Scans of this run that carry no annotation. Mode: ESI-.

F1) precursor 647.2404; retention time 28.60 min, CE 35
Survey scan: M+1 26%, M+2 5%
248.8093 = 18; 273.3205 = 100; 281.3152 = 26; 287.8362 = 20; 293.1703 = 86
321.2375 = 30; 353.4143 = 37; 362.2955 = 42; 383.1343 = 44; 515.5812 = 8
518.4140 = 22; 561.4188 = 32; 585.3409 = 73; 587.0853 = 29; 629.2474 = 59

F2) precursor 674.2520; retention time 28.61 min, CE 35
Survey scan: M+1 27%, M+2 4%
436.3900 = 20; 537.9561 = 13; 542.5062 = 7; 548.3925 = 40; 554.2047 = 11
588.4301 = 32; 630.2341 = 9; 638.4285 = 15; 643.7696 = 18; 656.2988 = 100
657.4688 = 15

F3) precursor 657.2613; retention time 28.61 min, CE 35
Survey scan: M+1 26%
249.1807 = 38; 345.3563 = 13; 376.0470 = 29; 379.3145 = 14; 413.0069 = 48
471.7104 = 14; 480.9727 = 20; 486.2285 = 24; 519.2573 = 12; 541.0724 = 36
542.2568 = 14; 563.3791 = 11; 571.1831 = 100; 613.3395 = 44; 615.1016 = 27
619.1176 = 22; 622.4512 = 8; 639.4276 = 20

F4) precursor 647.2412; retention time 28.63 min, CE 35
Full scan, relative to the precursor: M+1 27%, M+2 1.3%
249.2850 = 22; 285.1573 = 45; 347.4299 = 12; 352.8087 = 34; 471.2862 = 29
497.2491 = 30; 502.8206 = 32; 529.4101 = 11; 561.4317 = 100; 601.1291 = 14
617.3190 = 13; 629.4028 = 74

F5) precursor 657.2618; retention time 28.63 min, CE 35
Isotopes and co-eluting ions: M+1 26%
249.0634 = 7; 292.9007 = 21; 361.2954 = 13; 363.2928 = 100; 376.0682 = 20
399.0654 = 14; 417.2222 = 48; 432.4600 = 7; 463.5619 = 17; 488.3148 = 28
505.3240 = 22; 522.9715 = 30; 591.2773 = 14; 595.3614 = 15; 613.0443 = 9
614.4402 = 11; 622.4560 = 28; 639.1686 = 62

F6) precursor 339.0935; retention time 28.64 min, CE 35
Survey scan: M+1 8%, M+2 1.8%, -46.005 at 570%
124.9039 = 6; 159.0350 = 6; 161.0732 = 4; 207.1270 = 100; 295.3236 = 11
320.9821 = 22

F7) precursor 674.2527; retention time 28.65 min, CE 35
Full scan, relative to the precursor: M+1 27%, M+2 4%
293.1905 = 33; 509.0042 = 23; 512.2132 = 12; 524.5045 = 12; 553.2710 = 23
554.4947 = 33; 559.3705 = 16; 588.3790 = 28; 614.3976 = 38; 629.9040 = 14
630.9853 = 100; 639.8215 = 24; 655.9245 = 71; 656.7971 = 32; 657.5939 = 46

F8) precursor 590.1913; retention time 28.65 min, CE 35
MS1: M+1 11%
210.0957 = 11; 249.8592 = 30; 290.0068 = 26; 294.6974 = 18; 312.3093 = 28
363.8993 = 13; 393.3810 = 15; 438.2258 = 16; 489.3049 = 17; 503.5755 = 69
543.1542 = 23; 545.5410 = 24; 546.4061 = 21; 549.1279 = 37; 557.8108 = 54
570.9518 = 12; 572.3073 = 100; 580.7089 = 19

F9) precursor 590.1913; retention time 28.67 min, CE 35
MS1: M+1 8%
251.0025 = 45; 279.2006 = 24; 281.3162 = 23; 326.2617 = 71; 336.2281 = 95
354.3832 = 42; 380.2161 = 32; 405.2115 = 41; 412.3188 = 21; 423.2595 = 27
474.5376 = 28; 504.1863 = 41; 528.3899 = 77; 546.3024 = 100; 548.1430 = 81
554.2723 = 46; 572.6756 = 64; 573.5316 = 22

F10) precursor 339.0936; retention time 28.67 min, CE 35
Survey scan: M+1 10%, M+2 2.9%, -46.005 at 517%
113.0616 = 3; 124.9733 = 3; 136.9151 = 4; 158.8956 = 7; 194.9751 = 4
207.1605 = 100; 226.9514 = 4; 241.1413 = 3; 296.0873 = 6; 320.9768 = 15

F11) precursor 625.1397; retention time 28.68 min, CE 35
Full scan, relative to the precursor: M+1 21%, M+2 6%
189.0197 = 5; 207.2452 = 2; 245.0791 = 5; 287.1061 = 38; 305.0250 = 3
328.7817 = 8; 330.9590 = 100; 346.8446 = 12; 372.8032 = 25; 496.1094 = 4
536.9227 = 54; 539.0084 = 3; 580.1080 = 13; 580.7726 = 48; 581.4976 = 16
595.4054 = 4

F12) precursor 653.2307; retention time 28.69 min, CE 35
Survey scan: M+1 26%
224.9115 = 28; 301.0614 = 16; 304.6747 = 14; 376.2465 = 79; 392.3598 = 24
436.2262 = 31; 452.6511 = 12; 466.5008 = 45; 472.4373 = 26; 486.2700 = 79
504.0433 = 100; 567.1600 = 25; 568.0255 = 27; 568.7160 = 50; 612.3748 = 52
618.4616 = 15; 623.4054 = 56; 636.4157 = 67

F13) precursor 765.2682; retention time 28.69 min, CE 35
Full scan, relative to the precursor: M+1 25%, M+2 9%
386.8671 = 8; 392.9926 = 5; 410.2708 = 3; 433.2681 = 5; 440.9065 = 6
453.5095 = 13; 468.1736 = 3; 471.1418 = 100; 490.0952 = 16; 532.4839 = 4
537.5587 = 11; 558.3705 = 8; 573.4617 = 7; 666.9800 = 4; 669.3001 = 13
679.2703 = 6; 721.4119 = 27; 729.4594 = 7

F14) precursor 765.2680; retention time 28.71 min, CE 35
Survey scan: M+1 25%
304.2923 = 8; 453.2104 = 5; 457.3093 = 6; 471.3314 = 100; 539.3430 = 5
602.1293 = 5; 609.3338 = 5; 619.6000 = 4; 655.4067 = 10; 669.5164 = 4
687.6977 = 6; 713.1495 = 10; 720.1547 = 3; 721.2963 = 6; 729.2021 = 6
731.3414 = 6; 734.7426 = 4; 746.9192 = 12

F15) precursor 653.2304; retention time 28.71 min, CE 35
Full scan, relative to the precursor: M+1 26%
306.2200 = 9; 307.9964 = 11; 358.1588 = 25; 376.2275 = 29; 388.2460 = 9
412.4386 = 9; 430.3747 = 19; 454.4568 = 17; 472.2596 = 13; 486.2267 = 60
504.1650 = 100; 538.3828 = 9; 539.0692 = 9; 545.2267 = 20; 567.5649 = 13
610.1810 = 19; 612.3312 = 87; 636.0627 = 74

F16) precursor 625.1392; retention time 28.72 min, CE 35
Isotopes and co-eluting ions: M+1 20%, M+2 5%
286.9832 = 53; 328.6578 = 7; 330.9538 = 67; 347.1140 = 20; 372.9296 = 14
448.1208 = 8; 477.4342 = 6; 504.4844 = 5; 506.5635 = 5; 518.0923 = 4
536.6536 = 100; 537.3615 = 6; 538.1441 = 27; 539.3030 = 12; 580.5998 = 29
581.2372 = 16; 606.4435 = 17; 608.2126 = 4

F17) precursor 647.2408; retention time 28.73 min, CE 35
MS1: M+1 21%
332.1835 = 12; 353.0629 = 9; 398.3912 = 15; 405.4084 = 39; 427.8479 = 9
436.1344 = 6; 483.3507 = 34; 489.2364 = 45; 494.3051 = 9; 514.5866 = 9
532.3697 = 18; 562.2659 = 14; 566.9487 = 17; 599.7255 = 4; 604.3682 = 40
630.4113 = 100

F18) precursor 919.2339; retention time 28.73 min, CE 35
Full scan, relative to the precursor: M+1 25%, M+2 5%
305.2267 = 19; 343.4042 = 23; 346.9612 = 69; 371.2116 = 16; 463.4485 = 99
536.9279 = 100; 580.6417 = 48; 596.4583 = 31; 614.4454 = 16; 625.0641 = 87
785.3668 = 14; 812.1706 = 24; 821.4595 = 20; 827.4786 = 37; 856.5539 = 16
874.8038 = 19; 882.5938 = 18; 901.3348 = 73

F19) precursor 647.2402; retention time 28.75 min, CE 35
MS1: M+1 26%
257.0213 = 13; 328.3748 = 14; 353.2452 = 19; 354.0996 = 12; 382.1617 = 34
483.0819 = 36; 502.0613 = 21; 514.4526 = 23; 519.4671 = 21; 527.3209 = 13
538.4749 = 15; 560.3111 = 15; 562.0668 = 54; 603.6192 = 8; 630.1822 = 100

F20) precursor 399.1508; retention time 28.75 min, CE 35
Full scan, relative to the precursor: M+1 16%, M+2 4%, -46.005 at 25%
283.1275 = 2; 353.2752 = 100

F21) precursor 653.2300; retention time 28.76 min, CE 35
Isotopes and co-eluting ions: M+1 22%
225.0230 = 11; 248.9393 = 3; 261.0328 = 3; 358.2241 = 6; 361.2822 = 12
376.2553 = 90; 402.6939 = 4; 430.2047 = 6; 472.1147 = 4; 474.2986 = 6
486.2571 = 50; 504.3315 = 100; 505.4407 = 5; 569.3100 = 18; 587.4380 = 5
611.4014 = 5; 612.3884 = 37; 637.4341 = 13

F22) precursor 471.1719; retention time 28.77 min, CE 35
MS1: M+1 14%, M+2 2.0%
156.9617 = 10; 159.0549 = 9; 160.9455 = 38; 175.0872 = 58; 179.9987 = 4
190.9219 = 6; 277.2412 = 4; 295.1509 = 58; 335.2294 = 4; 353.1829 = 28
409.3101 = 21; 411.1342 = 65; 424.1029 = 5; 426.9438 = 7; 435.3623 = 7
450.1374 = 5; 452.1245 = 5; 453.2902 = 100

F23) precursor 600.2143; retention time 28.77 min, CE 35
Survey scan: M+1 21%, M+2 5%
300.3511 = 44; 358.3260 = 36; 410.2625 = 16; 416.0732 = 54; 485.0005 = 32
554.9891 = 35; 556.3438 = 42; 581.8137 = 100

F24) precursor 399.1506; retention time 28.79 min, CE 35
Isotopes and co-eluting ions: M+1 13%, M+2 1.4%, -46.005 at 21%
353.1860 = 100

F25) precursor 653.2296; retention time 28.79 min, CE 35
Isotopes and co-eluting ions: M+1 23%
225.0638 = 9; 249.1436 = 8; 361.0997 = 45; 376.1221 = 96; 430.2861 = 13
472.1387 = 17; 474.3384 = 15; 486.3079 = 50; 487.2596 = 9; 504.2715 = 100
505.2778 = 7; 521.3386 = 12; 563.3430 = 6; 569.1869 = 23; 601.2957 = 8
612.2016 = 54; 624.8221 = 6; 637.7499 = 7

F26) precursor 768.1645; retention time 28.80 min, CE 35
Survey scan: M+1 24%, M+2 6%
407.1162 = 5; 429.3253 = 3; 518.1251 = 4; 536.2111 = 6; 573.3111 = 5
587.3348 = 3; 605.3024 = 16; 621.3057 = 4; 639.2441 = 27; 672.2446 = 5
684.3945 = 7; 690.2354 = 6; 698.2308 = 4; 702.2968 = 12; 716.2094 = 34
732.1638 = 6; 734.3470 = 56; 750.2415 = 100

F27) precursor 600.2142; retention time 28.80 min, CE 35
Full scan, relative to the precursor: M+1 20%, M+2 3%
283.2822 = 31; 300.3102 = 21; 346.0845 = 23; 356.0516 = 20; 359.1053 = 24
398.2077 = 15; 552.4768 = 100; 554.1880 = 17; 556.3842 = 57; 568.0810 = 26
582.4350 = 71

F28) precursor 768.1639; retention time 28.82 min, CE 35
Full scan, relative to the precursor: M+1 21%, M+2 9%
429.1318 = 3; 518.1371 = 5; 536.1911 = 7; 573.3949 = 6; 587.2613 = 4
605.2316 = 23; 621.2620 = 4; 639.2565 = 32; 647.3017 = 3; 672.2795 = 8
684.2512 = 9; 690.3499 = 9; 698.2986 = 4; 702.4005 = 9; 716.2498 = 40
732.2720 = 9; 734.2448 = 66; 750.2274 = 100

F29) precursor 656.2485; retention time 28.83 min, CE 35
249.1628 = 20; 330.2233 = 19; 349.1492 = 14; 358.0235 = 34; 361.0749 = 24
362.1746 = 43; 376.2942 = 40; 377.3212 = 45; 473.2393 = 16; 487.0942 = 15
504.3845 = 59; 505.3644 = 43; 540.5695 = 21; 570.2457 = 100; 613.3182 = 92
633.9515 = 31; 638.2771 = 34; 639.2867 = 16

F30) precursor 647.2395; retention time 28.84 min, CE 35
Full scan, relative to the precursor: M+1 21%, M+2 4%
221.1653 = 11; 248.8011 = 100; 261.7304 = 16; 283.2601 = 13; 354.3207 = 43
355.2654 = 13; 398.3335 = 19; 469.5328 = 50; 478.9031 = 81; 505.2968 = 15
521.3363 = 19; 531.3185 = 21; 543.1639 = 18; 563.2105 = 42; 581.8218 = 22
605.6656 = 14; 631.0317 = 70; 631.7579 = 13

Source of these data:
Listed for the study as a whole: Petroselinum crispum, blank sample
Instrument: LTQ-FT (Thermo Fisher Scientific)
Sample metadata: treatment: cultivation shelf grown; organism: Petroselinum crispum; tissue: shoot; cultivar: Paramount
Study: LC-MS analysis of parsley
Repository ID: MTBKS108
